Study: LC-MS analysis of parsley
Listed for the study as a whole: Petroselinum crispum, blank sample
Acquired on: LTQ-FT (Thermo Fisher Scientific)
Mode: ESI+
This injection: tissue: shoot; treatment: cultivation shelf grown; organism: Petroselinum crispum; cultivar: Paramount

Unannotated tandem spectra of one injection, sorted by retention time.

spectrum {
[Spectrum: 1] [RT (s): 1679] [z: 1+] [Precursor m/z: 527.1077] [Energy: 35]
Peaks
1) 393.106  25
2) 409.177  1000
3) 465.527  22
4) 509.284  101
}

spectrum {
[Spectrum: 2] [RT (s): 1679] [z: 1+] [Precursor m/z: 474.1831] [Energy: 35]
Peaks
1) 277.006  111
2) 297.009  106
3) 331.230  360
4) 375.090  271
5) 377.340  95
6) 392.443  143
7) 393.161  390
8) 410.356  284
9) 410.963  1000
10) 456.316  458
}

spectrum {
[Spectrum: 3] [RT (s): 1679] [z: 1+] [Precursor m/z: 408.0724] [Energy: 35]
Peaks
1) 213.054  92
2) 275.213  25
3) 289.958  98
4) 310.308  43
5) 318.072  105
6) 330.096  21
7) 348.000  55
8) 377.238  53
9) 378.116  1000
}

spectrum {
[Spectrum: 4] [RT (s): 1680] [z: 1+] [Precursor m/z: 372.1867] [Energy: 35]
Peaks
1) 114.984  57
2) 192.916  77
3) 210.169  137
4) 222.878  244
5) 258.138  49
6) 258.936  254
7) 294.360  176
8) 295.091  1000
9) 354.194  112
10) 354.875  760
}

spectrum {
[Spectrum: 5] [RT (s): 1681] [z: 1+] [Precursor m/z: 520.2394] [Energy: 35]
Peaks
1) 166.087  1000
2) 298.255  59
3) 387.861  24
}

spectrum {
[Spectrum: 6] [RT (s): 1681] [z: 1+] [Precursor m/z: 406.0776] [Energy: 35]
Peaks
1) 213.195  70
2) 275.212  25
3) 290.024  43
4) 310.186  39
5) 318.073  96
6) 330.015  32
7) 347.959  47
8) 377.184  33
9) 378.066  1000
10) 389.216  32
}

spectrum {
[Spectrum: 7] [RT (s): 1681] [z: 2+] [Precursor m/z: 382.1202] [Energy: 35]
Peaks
1) 132.903  153
2) 271.061  104
3) 286.115  233
4) 294.970  112
5) 316.109  444
6) 331.109  367
7) 352.055  284
8) 364.249  121
9) 409.194  1000
10) 630.834  358
}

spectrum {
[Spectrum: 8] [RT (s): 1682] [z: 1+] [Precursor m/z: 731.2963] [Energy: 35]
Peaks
1) 377.356  406
2) 379.287  191
3) 398.068  208
4) 509.162  112
5) 553.013  1000
6) 553.708  484
7) 556.519  156
8) 569.293  121
9) 585.432  130
10) 713.416  112
}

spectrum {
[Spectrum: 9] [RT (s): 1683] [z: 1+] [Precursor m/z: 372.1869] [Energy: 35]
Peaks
1) 114.927  56
2) 132.895  22
3) 165.076  22
4) 192.958  70
5) 210.134  79
6) 222.941  238
7) 258.733  252
8) 294.880  1000
9) 354.177  113
10) 354.939  603
}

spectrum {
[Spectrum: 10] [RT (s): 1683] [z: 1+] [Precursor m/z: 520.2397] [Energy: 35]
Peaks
1) 166.057  1000
2) 295.157  29
3) 298.058  64
4) 503.157  23
}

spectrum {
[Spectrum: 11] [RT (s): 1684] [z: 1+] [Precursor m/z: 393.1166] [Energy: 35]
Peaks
1) 149.147  68
2) 230.001  223
3) 231.209  235
4) 243.079  168
5) 261.055  1000
6) 278.128  104
7) 311.170  114
8) 312.148  211
9) 374.155  276
10) 375.185  239
}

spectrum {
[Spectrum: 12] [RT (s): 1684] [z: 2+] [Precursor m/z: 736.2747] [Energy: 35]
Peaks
1) 381.006  42
2) 381.949  25
3) 446.955  24
4) 492.777  29
5) 511.204  39
6) 558.441  1000
7) 559.276  187
8) 708.951  21
}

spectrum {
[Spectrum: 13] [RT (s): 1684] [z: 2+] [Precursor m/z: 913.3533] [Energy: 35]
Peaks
1) 600.315  1000
}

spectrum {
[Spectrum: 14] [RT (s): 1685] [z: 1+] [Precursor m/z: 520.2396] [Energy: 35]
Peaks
1) 166.002  1000
2) 298.160  59
}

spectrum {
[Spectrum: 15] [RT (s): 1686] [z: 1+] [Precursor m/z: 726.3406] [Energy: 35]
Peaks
1) 312.745  277
2) 374.384  551
3) 541.412  468
4) 551.497  1000
5) 566.739  825
6) 586.277  496
7) 689.016  219
8) 707.749  984
}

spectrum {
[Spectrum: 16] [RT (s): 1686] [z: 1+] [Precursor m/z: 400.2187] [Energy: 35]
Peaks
1) 134.105  264
2) 222.971  210
3) 241.296  121
4) 258.844  542
5) 270.134  127
6) 295.074  1000
7) 340.345  180
8) 381.316  332
9) 382.460  505
10) 391.265  127
}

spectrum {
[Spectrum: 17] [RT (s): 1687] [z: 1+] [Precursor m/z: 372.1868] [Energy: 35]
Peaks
1) 165.082  105
2) 172.006  151
3) 210.225  83
4) 295.985  1000
5) 312.998  98
6) 327.219  124
7) 329.119  55
8) 355.333  344
9) 356.106  719
10) 361.403  99
}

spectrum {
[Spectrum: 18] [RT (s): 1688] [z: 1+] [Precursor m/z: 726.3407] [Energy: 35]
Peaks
1) 343.008  244
2) 368.293  398
3) 402.033  377
4) 431.267  314
5) 459.273  378
6) 504.322  289
7) 529.312  311
8) 548.550  1000
9) 594.292  577
10) 702.730  559
}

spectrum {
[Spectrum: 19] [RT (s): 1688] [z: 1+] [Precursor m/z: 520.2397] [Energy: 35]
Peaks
1) 165.999  1000
2) 167.083  312
3) 298.228  45
4) 503.331  26
}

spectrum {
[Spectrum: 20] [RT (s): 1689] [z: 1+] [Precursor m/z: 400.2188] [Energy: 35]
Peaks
1) 152.158  130
2) 201.112  54
3) 223.094  94
4) 267.201  61
5) 283.146  93
6) 295.022  1000
7) 333.901  55
8) 335.693  126
9) 356.219  94
10) 381.445  211
}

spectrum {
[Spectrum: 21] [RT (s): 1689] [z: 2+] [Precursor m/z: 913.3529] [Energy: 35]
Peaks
1) 1124.239  1000
}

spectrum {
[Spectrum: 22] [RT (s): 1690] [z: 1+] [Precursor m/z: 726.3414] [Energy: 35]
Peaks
1) 372.214  389
2) 397.700  585
3) 547.971  1000
4) 549.190  390
5) 551.954  801
6) 578.084  365
7) 659.889  390
8) 691.372  365
9) 707.344  972
}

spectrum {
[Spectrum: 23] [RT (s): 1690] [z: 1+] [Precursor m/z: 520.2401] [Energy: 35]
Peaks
1) 166.043  1000
2) 167.070  365
3) 295.286  21
4) 298.101  48
5) 299.276  21
}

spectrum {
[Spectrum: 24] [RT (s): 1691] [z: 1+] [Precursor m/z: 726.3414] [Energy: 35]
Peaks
1) 316.378  500
2) 378.401  375
3) 407.921  379
4) 497.848  587
5) 505.166  1000
6) 549.152  681
7) 550.036  500
}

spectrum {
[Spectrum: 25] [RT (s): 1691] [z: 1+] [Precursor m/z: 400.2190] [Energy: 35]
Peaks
1) 152.092  360
2) 222.815  146
3) 259.169  187
4) 295.036  1000
5) 296.845  131
6) 333.869  147
7) 338.183  164
8) 354.923  118
9) 381.654  420
10) 382.371  282
}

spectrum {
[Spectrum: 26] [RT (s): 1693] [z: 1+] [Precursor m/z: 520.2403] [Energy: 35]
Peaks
1) 166.105  1000
2) 167.026  291
3) 298.228  40
4) 299.142  23
}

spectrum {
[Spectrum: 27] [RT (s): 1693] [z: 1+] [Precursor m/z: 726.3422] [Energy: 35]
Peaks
1) 349.190  448
2) 378.443  483
3) 536.689  276
4) 580.289  344
5) 680.890  414
6) 683.259  448
7) 684.627  517
8) 692.533  1000
9) 709.873  379
}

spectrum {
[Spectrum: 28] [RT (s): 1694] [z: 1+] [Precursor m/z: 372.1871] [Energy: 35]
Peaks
1) 165.130  138
2) 259.973  156
3) 295.004  331
4) 295.996  1000
5) 312.905  203
6) 326.740  107
7) 327.972  246
8) 339.037  106
9) 355.658  564
10) 356.299  101
}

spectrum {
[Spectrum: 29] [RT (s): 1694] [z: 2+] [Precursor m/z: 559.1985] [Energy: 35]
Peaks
1) 295.056  130
2) 352.047  81
3) 381.982  1000
4) 409.015  953
5) 448.098  167
6) 492.899  401
7) 540.928  173
8) 631.050  108
9) 762.425  180
10) 763.137  337
}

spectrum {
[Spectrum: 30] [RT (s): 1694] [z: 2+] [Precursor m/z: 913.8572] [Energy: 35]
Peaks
1) 691.258  287
2) 720.397  415
3) 735.484  473
4) 841.359  417
5) 850.039  387
6) 891.998  373
7) 895.517  316
8) 896.481  902
9) 897.142  1000
10) 979.714  687
}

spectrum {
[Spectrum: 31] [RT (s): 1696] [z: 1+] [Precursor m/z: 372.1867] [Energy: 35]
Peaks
1) 223.971  58
2) 294.972  341
3) 295.986  578
4) 302.829  61
5) 307.102  65
6) 326.840  72
7) 329.358  89
8) 355.081  1000
9) 355.888  581
10) 364.066  133
}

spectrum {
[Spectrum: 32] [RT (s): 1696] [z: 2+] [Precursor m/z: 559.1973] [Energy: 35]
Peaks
1) 295.018  138
2) 381.435  200
3) 382.151  1000
4) 409.171  870
5) 448.140  156
6) 493.061  345
7) 541.117  198
8) 630.914  99
9) 762.299  105
10) 763.044  431
}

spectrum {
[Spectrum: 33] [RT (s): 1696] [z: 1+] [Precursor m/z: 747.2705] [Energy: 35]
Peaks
1) 307.177  306
2) 349.154  313
3) 354.155  98
4) 391.217  123
5) 393.099  1000
6) 409.022  208
7) 570.381  135
8) 671.412  87
9) 728.301  172
10) 738.101  111
}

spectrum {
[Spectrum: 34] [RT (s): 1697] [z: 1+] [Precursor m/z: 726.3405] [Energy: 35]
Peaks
1) 372.263  530
2) 512.257  306
3) 549.260  892
4) 562.781  473
5) 595.224  667
6) 609.309  451
7) 646.500  427
8) 681.956  333
9) 696.909  673
10) 708.925  1000
}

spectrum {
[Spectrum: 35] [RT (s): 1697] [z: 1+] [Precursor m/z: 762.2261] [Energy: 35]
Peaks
1) 245.992  48
2) 318.237  71
3) 347.865  44
4) 378.157  587
5) 408.129  1000
6) 480.208  50
7) 540.139  661
8) 629.603  78
9) 695.851  56
10) 744.410  60
}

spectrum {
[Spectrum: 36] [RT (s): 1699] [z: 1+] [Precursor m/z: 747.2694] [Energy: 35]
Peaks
1) 348.959  736
2) 393.000  1000
3) 450.852  139
4) 507.258  148
5) 551.988  341
6) 559.778  167
7) 569.780  148
8) 570.431  247
9) 628.264  247
10) 728.756  304
}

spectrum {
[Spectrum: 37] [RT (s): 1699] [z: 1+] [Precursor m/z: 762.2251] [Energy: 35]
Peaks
1) 300.118  92
2) 318.121  85
3) 348.016  112
4) 378.068  257
5) 408.194  1000
6) 510.336  85
7) 540.349  257
8) 582.055  92
9) 630.387  336
10) 717.241  133
}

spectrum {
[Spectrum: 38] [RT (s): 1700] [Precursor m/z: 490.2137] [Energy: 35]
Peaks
1) 166.054  205
2) 256.178  188
3) 296.746  307
4) 306.179  359
5) 320.918  211
6) 338.932  757
7) 343.144  337
8) 472.457  1000
9) 473.286  184
10) 481.125  307
}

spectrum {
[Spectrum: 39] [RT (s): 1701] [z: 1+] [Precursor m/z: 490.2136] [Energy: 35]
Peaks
1) 256.182  163
2) 283.061  129
3) 296.886  111
4) 306.212  225
5) 320.845  351
6) 338.868  402
7) 373.280  159
8) 444.457  88
9) 472.221  1000
10) 472.992  908
}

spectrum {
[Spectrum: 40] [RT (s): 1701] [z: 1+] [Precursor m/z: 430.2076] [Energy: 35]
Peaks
1) 166.064  1000
2) 264.904  21
}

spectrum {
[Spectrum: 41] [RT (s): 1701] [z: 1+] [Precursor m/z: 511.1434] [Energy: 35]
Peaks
1) 335.215  1000
2) 393.226  39
}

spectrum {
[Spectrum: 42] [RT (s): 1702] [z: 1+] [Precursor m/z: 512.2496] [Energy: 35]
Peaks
1) 165.984  115
2) 335.197  442
3) 336.124  1000
4) 350.254  24
5) 394.142  40
}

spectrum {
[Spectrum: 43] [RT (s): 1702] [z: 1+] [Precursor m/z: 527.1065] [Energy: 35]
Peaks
1) 166.105  108
2) 351.095  1000
3) 376.003  44
4) 393.128  92
5) 409.182  685
}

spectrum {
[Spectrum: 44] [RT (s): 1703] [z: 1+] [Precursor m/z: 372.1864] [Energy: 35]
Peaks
1) 132.977  74
2) 165.076  295
3) 166.095  115
4) 223.030  124
5) 258.850  264
6) 294.919  1000
7) 309.292  66
8) 326.987  150
9) 354.240  261
10) 354.914  549
}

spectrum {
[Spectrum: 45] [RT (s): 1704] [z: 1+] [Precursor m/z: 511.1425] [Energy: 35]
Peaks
1) 335.156  1000
2) 393.276  22
}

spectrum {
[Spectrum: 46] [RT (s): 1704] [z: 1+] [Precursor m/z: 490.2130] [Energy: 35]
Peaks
1) 162.939  62
2) 166.078  122
3) 274.085  99
4) 293.022  199
5) 306.082  260
6) 320.806  279
7) 338.942  562
8) 343.180  124
9) 472.341  1000
10) 473.041  490
}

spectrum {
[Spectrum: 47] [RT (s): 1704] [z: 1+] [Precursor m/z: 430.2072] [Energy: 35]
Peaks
1) 165.981  1000
2) 411.438  27
3) 412.479  33
}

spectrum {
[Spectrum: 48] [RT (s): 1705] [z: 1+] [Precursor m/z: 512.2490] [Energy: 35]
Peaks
1) 166.059  255
2) 335.175  520
3) 336.136  1000
4) 394.189  20
5) 494.109  37
6) 502.748  37
}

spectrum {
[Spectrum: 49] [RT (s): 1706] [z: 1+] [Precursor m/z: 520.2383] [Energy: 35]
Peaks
1) 148.856  30
2) 166.013  1000
3) 298.114  54
4) 384.265  22
5) 439.849  47
6) 502.368  38
7) 511.415  22
}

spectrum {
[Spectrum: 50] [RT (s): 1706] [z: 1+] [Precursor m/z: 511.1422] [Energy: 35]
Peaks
1) 335.151  1000
}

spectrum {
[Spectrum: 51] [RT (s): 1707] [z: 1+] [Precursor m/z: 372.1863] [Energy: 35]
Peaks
1) 165.052  384
2) 165.900  303
3) 279.137  77
4) 295.037  962
5) 307.665  88
6) 326.213  433
7) 327.055  282
8) 336.280  71
9) 354.317  1000
10) 355.130  470
}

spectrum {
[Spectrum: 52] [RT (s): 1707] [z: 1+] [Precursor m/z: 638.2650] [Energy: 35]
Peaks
1) 293.325  227
2) 320.945  919
3) 334.236  146
4) 339.048  1000
5) 455.175  158
6) 462.068  189
7) 472.885  526
8) 504.309  140
9) 509.174  130
10) 620.328  146
}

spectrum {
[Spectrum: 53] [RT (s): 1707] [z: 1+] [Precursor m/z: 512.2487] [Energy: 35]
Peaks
1) 166.041  246
2) 335.195  529
3) 336.205  1000
4) 350.253  29
5) 394.262  29
}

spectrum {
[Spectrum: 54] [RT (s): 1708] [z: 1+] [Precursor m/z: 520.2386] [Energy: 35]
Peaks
1) 166.052  1000
2) 180.104  25
3) 388.368  26
4) 502.194  57
}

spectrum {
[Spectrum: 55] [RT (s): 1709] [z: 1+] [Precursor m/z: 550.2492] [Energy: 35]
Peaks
1) 166.070  1000
2) 222.879  56
3) 252.840  125
4) 294.825  31
5) 298.104  152
6) 365.967  29
7) 384.884  28
8) 418.062  45
9) 460.050  24
10) 531.607  40
}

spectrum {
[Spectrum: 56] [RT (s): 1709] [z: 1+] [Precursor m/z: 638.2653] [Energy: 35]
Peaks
1) 293.361  224
2) 296.942  368
3) 338.836  1000
4) 454.946  367
5) 472.745  936
6) 537.078  286
7) 543.044  346
8) 549.741  438
9) 592.719  367
10) 628.888  353
}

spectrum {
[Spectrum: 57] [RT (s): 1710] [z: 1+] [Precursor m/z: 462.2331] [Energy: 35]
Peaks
1) 134.909  37
2) 166.063  1000
3) 284.225  23
4) 297.087  60
5) 301.072  69
6) 315.275  26
7) 318.178  30
8) 418.425  24
9) 444.358  25
10) 453.065  54
}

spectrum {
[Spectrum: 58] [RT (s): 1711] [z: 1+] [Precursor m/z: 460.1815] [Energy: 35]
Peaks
1) 132.940  33
2) 147.998  29
3) 165.990  1000
4) 248.014  24
5) 285.990  38
6) 298.367  31
7) 313.203  62
8) 415.311  109
9) 426.167  29
10) 442.200  86
}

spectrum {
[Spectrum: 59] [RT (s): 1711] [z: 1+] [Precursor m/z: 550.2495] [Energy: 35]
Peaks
1) 165.997  1000
2) 252.918  109
3) 294.987  33
4) 298.113  184
5) 401.962  21
6) 418.028  67
7) 421.150  54
8) 460.054  28
9) 532.005  31
}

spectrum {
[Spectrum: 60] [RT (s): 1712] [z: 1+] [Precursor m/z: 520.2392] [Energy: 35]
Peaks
1) 166.080  1000
2) 335.236  154
3) 336.170  48
4) 361.948  54
5) 381.418  48
6) 388.148  67
7) 445.322  46
8) 467.351  73
9) 484.260  46
10) 502.305  60
}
